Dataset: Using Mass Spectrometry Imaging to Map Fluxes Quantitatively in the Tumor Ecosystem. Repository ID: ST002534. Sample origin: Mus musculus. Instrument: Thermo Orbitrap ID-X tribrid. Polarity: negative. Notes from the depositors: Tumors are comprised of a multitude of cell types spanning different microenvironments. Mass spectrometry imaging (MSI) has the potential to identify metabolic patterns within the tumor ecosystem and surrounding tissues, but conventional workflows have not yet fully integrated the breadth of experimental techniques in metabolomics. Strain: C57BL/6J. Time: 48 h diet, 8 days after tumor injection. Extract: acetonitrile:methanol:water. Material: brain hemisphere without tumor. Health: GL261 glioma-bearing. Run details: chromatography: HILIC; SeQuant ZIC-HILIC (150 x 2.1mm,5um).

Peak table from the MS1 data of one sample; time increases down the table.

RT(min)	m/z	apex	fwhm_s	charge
3.43	75.962	1.7e4	24	-
3.43	83.025	1.5e4	88	-
3.43	252.884	3.9e3	15	-
3.43	155.947	2.8e3	13	-
3.43	163.061	1.8e3	13	-
3.43	332.859	1.6e3	11	-
3.43	145.062	1.3e3	13	-
3.46	454.317	2.5e4	24	1
3.46	99.009	2.1e4	45	-
3.46	255.229	4.9e3	36	-
3.46	731.695	3.6e3	21	3
3.46	132.929	3.2e3	26	-
3.46	187.070	2.7e3	17	-
3.46	121.041	2.6e3	69	-
3.46	161.045	2.5e3	19	-
3.46	93.009	2.2e3	36	-
3.46	515.680	1.9e3	30	-
3.46	834.532	1.9e3	25	-
3.46	236.001	1.6e3	23	-
3.46	113.036	1.6e3	117	-
3.46	525.665	1.5e3	21	-
3.46	790.532	1.5e3	13	-
3.49	173.009	9.2e3	19	-
3.49	94.983	6.3e3	9	-
3.49	155.002	5.9e3	23	-
3.49	254.698	5.8e3	25	-
3.49	145.014	4.7e3	11	-
3.49	193.072	4.5e3	13	-
3.49	194.940	4.1e3	9	-
3.49	102.056	4.0e3	17	-
3.49	233.030	3.6e3	51	-
3.49	292.892	3.5e3	28	-
3.49	335.902	3.3e3	15	-
3.49	344.035	3.1e3	24	-
3.49	94.985	2.5e3	9	-
3.49	73.029	2.4e3	11	-
3.49	89.027	2.4e3	9	-
3.49	135.066	2.2e3	11	-
3.49	721.679	2.2e3	11	3
3.49	105.936	2.1e3	19	-
3.49	179.056	1.9e3	11	-
3.49	237.008	1.9e3	41	-
3.49	834.522	1.4e3	15	-
3.49	192.033	1.4e3	13	-
3.49	138.987	1.4e3	38	-
3.49	278.928	1.3e3	28	-
3.52	92.022	7.4e3	26	-
3.52	284.268	5.7e3	67	-
3.52	337.898	4.4e3	28	-
3.52	171.139	3.9e3	36	-
3.52	83.014	3.7e3	21	-
3.52	275.935	3.6e3	30	-
3.52	482.255	3.2e3	43	-
3.52	199.170	3.2e3	100	-
3.52	87.003	2.8e3	23	-
3.52	129.056	2.7e3	53	-
3.52	74.025	2.1e3	24	-
3.52	313.931	2.0e3	28	-
3.52	438.322	1.8e3	28	-
3.52	794.556	1.7e3	9	-
3.52	371.974	1.7e3	30	-
3.52	219.051	1.6e3	17	-
3.55	722.353	1.6e4	17	3
3.55	130.931	7.2e3	26	-
3.55	190.036	6.8e3	13	-
3.55	169.098	4.8e3	23	-
3.55	101.061	4.3e3	11	-
3.55	396.865	3.8e3	36	-
3.55	143.108	2.8e3	144	-
3.55	174.955	2.6e3	17	-
3.55	156.944	2.5e3	30	-
3.55	116.959	2.0e3	11	-
3.55	89.941	1.6e3	13	-
3.55	255.032	1.3e3	26	-
3.55	165.040	1.3e3	19	-
3.55	501.665	1.3e3	26	-
3.58	237.125	9.7e3	170	1
3.58	155.002	6.6e3	47	-
3.58	121.029	6.2e3	34	-
3.58	474.843	5.2e3	28	1
3.58	194.940	5.1e3	11	-
3.58	130.022	4.4e3	17	-
3.58	185.022	4.3e3	17	-
3.58	155.947	3.9e3	26	-
3.58	147.045	3.9e3	13	-
3.58	132.929	3.3e3	30	-
3.58	96.970	3.3e3	28	-
3.58	127.076	3.1e3	23	-
3.58	91.030	2.1e3	55	-
3.58	732.698	2.0e3	19	-
3.58	663.570	1.9e3	77	-
3.58	358.880	1.7e3	23	-
3.58	424.306	1.7e3	26	-
3.58	518.850	1.6e3	23	-
3.58	339.200	1.5e3	58	-
3.58	315.023	1.5e3	36	-
3.58	370.869	1.4e3	28	-
3.58	242.176	1.4e3	41	-
3.62	78.959	1.5e4	23	-
3.62	116.927	1.1e4	13	-
